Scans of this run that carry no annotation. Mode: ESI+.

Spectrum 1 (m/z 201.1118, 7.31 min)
  101.105 4
  111.100 29
  129.078 99
  147.071 7
  155.028 4
  157.023 4
  168.996 6
  173.073 3
  183.106 100

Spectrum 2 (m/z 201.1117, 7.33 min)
  101.118 4
  111.091 27
  129.056 91
  147.040 7
  155.034 4
  157.019 3
  169.000 7
  183.095 100

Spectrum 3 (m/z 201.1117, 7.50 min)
  101.123 5
  111.123 27
  129.102 95
  147.114 7
  155.077 5
  157.053 4
  165.210 3
  169.090 7
  183.141 100

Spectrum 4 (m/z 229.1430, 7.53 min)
  111.092 7
  129.103 34
  147.101 43
  193.139 12
  211.143 100

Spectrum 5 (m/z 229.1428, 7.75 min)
  111.109 7
  129.104 39
  141.143 5
  147.076 43
  193.117 13
  211.139 100

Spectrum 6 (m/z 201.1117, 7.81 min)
  101.098 4
  111.125 28
  129.100 93
  147.140 7
  155.044 5
  157.036 4
  169.055 7
  183.131 100

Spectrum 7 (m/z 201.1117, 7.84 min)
  101.133 5
  111.072 29
  129.057 96
  147.050 6
  155.020 5
  157.082 4
  165.130 3
  169.009 9
  183.094 100

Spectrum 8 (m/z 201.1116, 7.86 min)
  101.132 4
  111.119 29
  129.136 98
  147.124 6
  155.065 6
  157.044 4
  169.024 10
  183.113 100

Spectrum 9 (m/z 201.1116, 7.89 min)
  111.097 29
  129.078 96
  147.069 7
  155.068 5
  157.037 4
  169.016 7
  173.085 3
  183.099 100

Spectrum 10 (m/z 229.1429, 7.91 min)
  111.124 6
  129.102 37
  141.103 4
  147.092 39
  193.156 11
  211.179 100

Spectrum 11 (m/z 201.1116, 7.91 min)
  101.092 5
  111.059 29
  129.049 95
  147.081 6
  153.104 3
  155.017 5
  156.985 4
  165.164 3
  168.998 9
  183.051 100

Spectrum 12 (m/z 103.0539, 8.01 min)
  60.044 6
  71.056 11
  74.061 4
  84.081 12
  85.077 100

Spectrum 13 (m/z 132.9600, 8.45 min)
  86.086 14
  87.039 16
  88.007 7
  88.932 100
  90.053 4
  101.016 26
  105.043 19
  115.004 5

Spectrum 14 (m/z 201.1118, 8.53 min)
  101.121 4
  111.075 27
  129.069 90
  147.087 7
  155.032 15
  157.024 5
  169.050 6
  171.003 7
  173.103 4
  183.089 100

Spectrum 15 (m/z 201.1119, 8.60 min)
  111.082 28
  129.061 93
  147.141 6
  155.051 15
  157.010 6
  169.031 8
  170.945 8
  173.150 4
  183.096 100

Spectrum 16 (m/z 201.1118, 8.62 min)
  101.088 4
  111.072 28
  129.064 94
  147.047 7
  155.037 13
  157.008 4
  168.996 7
  171.025 7
  173.082 4
  183.082 100

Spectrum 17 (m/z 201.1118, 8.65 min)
  101.133 4
  111.100 30
  129.062 92
  147.081 6
  155.055 11
  157.007 5
  169.098 6
  171.020 7
  173.146 4
  183.098 100

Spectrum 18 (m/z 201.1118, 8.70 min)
  101.087 4
  111.065 28
  129.071 91
  147.144 7
  154.996 9
  156.975 4
  168.991 7
  171.002 5
  173.129 4
  183.059 100

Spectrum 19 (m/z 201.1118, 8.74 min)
  101.114 4
  111.087 28
  129.084 94
  147.072 8
  155.025 9
  157.034 6
  169.036 7
  171.027 5
  183.104 100
  184.083 7

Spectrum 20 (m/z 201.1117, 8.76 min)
  101.123 4
  111.092 27
  129.070 90
  147.117 6
  155.087 8
  157.122 5
  169.069 7
  173.082 4
  183.073 100
  184.058 11

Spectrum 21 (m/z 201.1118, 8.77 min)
  101.075 4
  111.069 26
  129.055 89
  147.161 7
  155.005 8
  156.976 4
  169.025 6
  173.150 4
  183.061 100
  184.037 9

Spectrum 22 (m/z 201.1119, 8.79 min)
  111.087 25
  129.070 90
  147.040 7
  155.043 8
  157.009 5
  169.048 8
  171.054 4
  173.110 4
  183.097 100
  184.062 5

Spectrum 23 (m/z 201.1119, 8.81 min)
  111.066 28
  129.038 92
  147.061 7
  155.011 7
  156.997 6
  168.970 6
  170.998 4
  183.063 100
  184.070 5
  186.185 4

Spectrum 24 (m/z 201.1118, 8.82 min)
  101.106 4
  111.123 30
  129.071 92
  155.073 7
  157.011 6
  169.065 9
  170.936 4
  173.135 4
  183.134 100
  186.121 4

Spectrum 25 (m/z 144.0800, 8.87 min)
  85.053 10
  98.092 72
  100.132 36
  100.967 48
  109.077 8
  112.116 79
  115.142 18
  116.137 44
  126.080 77
  127.140 100

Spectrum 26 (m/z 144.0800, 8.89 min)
  88.076 10
  99.118 17
  101.056 28
  112.130 31
  115.066 13
  116.030 21
  117.126 90
  126.104 29
  127.032 100
  128.911 7

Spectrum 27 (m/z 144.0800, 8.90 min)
  86.062 7
  98.134 25
  99.128 32
  100.128 18
  101.127 10
  112.022 45
  117.081 100
  126.149 22
  127.078 66
  128.022 9

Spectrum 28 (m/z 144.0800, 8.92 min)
  84.096 21
  99.027 10
  101.036 19
  112.089 23
  112.995 5
  118.161 6
  126.112 14
  127.016 100

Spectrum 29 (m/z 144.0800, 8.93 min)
  71.074 7
  99.112 25
  112.139 18
  115.068 9
  116.107 20
  117.140 56
  118.150 5
  127.128 100
  128.109 4
  130.083 5

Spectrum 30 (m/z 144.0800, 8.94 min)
  84.101 26
  98.121 25
  99.086 25
  100.001 4
  101.045 15
  116.152 14
  117.079 51
  118.078 5
  127.140 100
  128.087 3

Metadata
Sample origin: Homo sapiens
Instrument: LTQ Orbitrap Velos (Thermo Scientific)
Material: maternal plasma
Dataset: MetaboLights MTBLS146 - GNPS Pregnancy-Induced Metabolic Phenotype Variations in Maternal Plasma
